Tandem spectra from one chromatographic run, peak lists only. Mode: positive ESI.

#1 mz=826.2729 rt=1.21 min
Big peaks (>30%): 185.0710, 157.0762. Mid-size peaks (10-30%): 300.0980. Small peaks (<10%): 420.1354, 186.0744, 353.1066, 438.1461, 402.1239, 401.1415, 175.0716.

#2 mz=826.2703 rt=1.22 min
Big peaks (>30%): 185.0710, 157.0762. Mid-size peaks (10-30%): 300.0980. Small peaks (<10%): 186.0745, 353.1069, 420.1358, 438.1459, 402.1244, 305.1095, 384.1150.

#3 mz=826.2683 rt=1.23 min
Big peaks (>30%): 185.0710, 157.0762. Mid-size peaks (10-30%): 300.0980. Small peaks (<10%): 438.1468, 186.0744, 353.1069, 402.1250, 790.2466, 420.1355, 193.0822.

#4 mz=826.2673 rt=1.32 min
Big peaks (>30%): 185.0710, 157.0761. Mid-size peaks (10-30%): 300.0981, 438.1469. Small peaks (<10%): 420.1364, 790.2465, 193.0820, 402.1256, 353.1071, 305.1093.

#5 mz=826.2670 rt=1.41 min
Big peaks (>30%): 185.0710, 157.0761. Mid-size peaks (10-30%): 300.0979, 438.1466. Small peaks (<10%): 193.0820, 420.1365, 353.1070, 790.2440, 402.1253, 323.1200.

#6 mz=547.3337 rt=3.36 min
Big peaks (>30%): 275.1238. Mid-size peaks (10-30%): 391.2188, 373.2083, 501.2181, 238.1804. Small peaks (<10%): 276.1279, 273.2170, 529.2133, 502.2218, 119.1179.

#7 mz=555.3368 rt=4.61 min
Big peaks (>30%): 437.2260, 555.3365. Mid-size peaks (10-30%): 297.1057, 281.2200, 438.2290. Small peaks (<10%): 365.2411, 323.2309, 351.1363, 395.2161, 436.2140.

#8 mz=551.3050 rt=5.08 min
Big peaks (>30%): 435.2102, 279.2044, 551.3054. Mid-size peaks (10-30%): 295.0902, 363.2255, 436.2137. Small peaks (<10%): 321.2146, 393.1998, 417.1990, 389.2040.

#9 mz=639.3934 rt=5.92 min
Big peaks (>30%): 409.1945. Mid-size peaks (10-30%): 639.3939, 410.1978, 395.1789, 423.2103. Small peaks (<10%): 337.2095, 253.1886, 367.1836, 295.1989, 391.1841.

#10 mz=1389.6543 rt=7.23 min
Big peaks (>30%): 694.3232, 676.3126, 696.3380, 538.3166, 622.3381, 678.3277, 695.3262. Mid-size peaks (10-30%): 648.3177, 540.3327, 677.3159.

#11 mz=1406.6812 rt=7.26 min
Big peaks (>30%): 694.3234, 696.3388, 676.3127, 678.3281, 538.3170, 695.3262, 622.3385. Mid-size peaks (10-30%): 624.3534, 648.3183, 677.3174.

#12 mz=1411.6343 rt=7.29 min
Big peaks (>30%): 716.3050, 718.3203, 717.3087, 719.3251. Mid-size peaks (10-30%): 656.3202, 654.3051. Small peaks (<10%): 655.3081, 289.1889, 580.3282, 401.1498.

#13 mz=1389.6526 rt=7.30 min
Big peaks (>30%): 694.3235, 676.3129, 696.3382, 538.3173, 622.3386, 695.3265, 678.3275. Mid-size peaks (10-30%): 648.3175, 677.3165, 624.3530.

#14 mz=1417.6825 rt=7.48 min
Big peaks (>30%): 708.3393, 690.3286, 552.3331, 709.3422, 710.3521, 691.3318, 636.3544, 553.3359, 692.3417, 662.3337.

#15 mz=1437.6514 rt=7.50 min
Big peaks (>30%): 730.3212. Mid-size peaks (10-30%): 731.3242, 668.3202. Small peaks (<10%): 594.3445, 728.3258, 669.3251, 402.1220.

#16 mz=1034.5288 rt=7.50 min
Big peaks (>30%): 708.3394, 690.3291, 552.3329, 636.3541, 662.3336. Mid-size peaks (10-30%): 709.3431, 594.3439, 691.3325, 646.3394, 672.3169.

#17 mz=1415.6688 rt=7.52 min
Big peaks (>30%): 708.3396, 690.3289, 552.3333, 636.3549, 662.3339. Mid-size peaks (10-30%): 594.3438, 646.3397, 709.3437. Small peaks (<10%): 691.3312, 672.3172.

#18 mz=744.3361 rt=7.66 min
Big peaks (>30%): 744.3369, 682.3364. Mid-size peaks (10-30%): 416.1367, 401.1498, 417.1442, 289.1886, 608.3593, 683.3406, 434.1473, 665.3333.

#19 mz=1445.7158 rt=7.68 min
Big peaks (>30%): 722.3549, 704.3442, 566.3488, 723.3578, 724.3678, 650.3698, 705.3474, 706.3577. Mid-size peaks (10-30%): 567.3519, 676.3494.

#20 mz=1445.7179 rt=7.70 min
Big peaks (>30%): 722.3550, 704.3442, 566.3488, 723.3577, 724.3680, 650.3702, 705.3473, 706.3585. Mid-size peaks (10-30%): 567.3521, 394.1550.

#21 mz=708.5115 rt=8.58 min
Big peaks (>30%): 551.3283, 607.3911, 495.2659. Mid-size peaks (10-30%): 552.3318, 608.3945, 663.4536, 496.2694. Small peaks (<10%): 439.2032, 664.4575.

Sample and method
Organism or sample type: Pedobacter sp. CF074
Instrument: Q Exactive
Study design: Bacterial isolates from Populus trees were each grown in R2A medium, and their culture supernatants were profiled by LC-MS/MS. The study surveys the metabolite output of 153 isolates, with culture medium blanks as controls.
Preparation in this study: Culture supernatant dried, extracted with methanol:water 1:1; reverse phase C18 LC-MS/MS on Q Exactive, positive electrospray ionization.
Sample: method: C18 reverse phase, positive mode, Q Exactive; medium: R2A; strain: Pedobacter sp. CF074; extract: methanol-water (1:1); material: culture supernatant
Data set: Populus trees 153 microbial isolates
Accession: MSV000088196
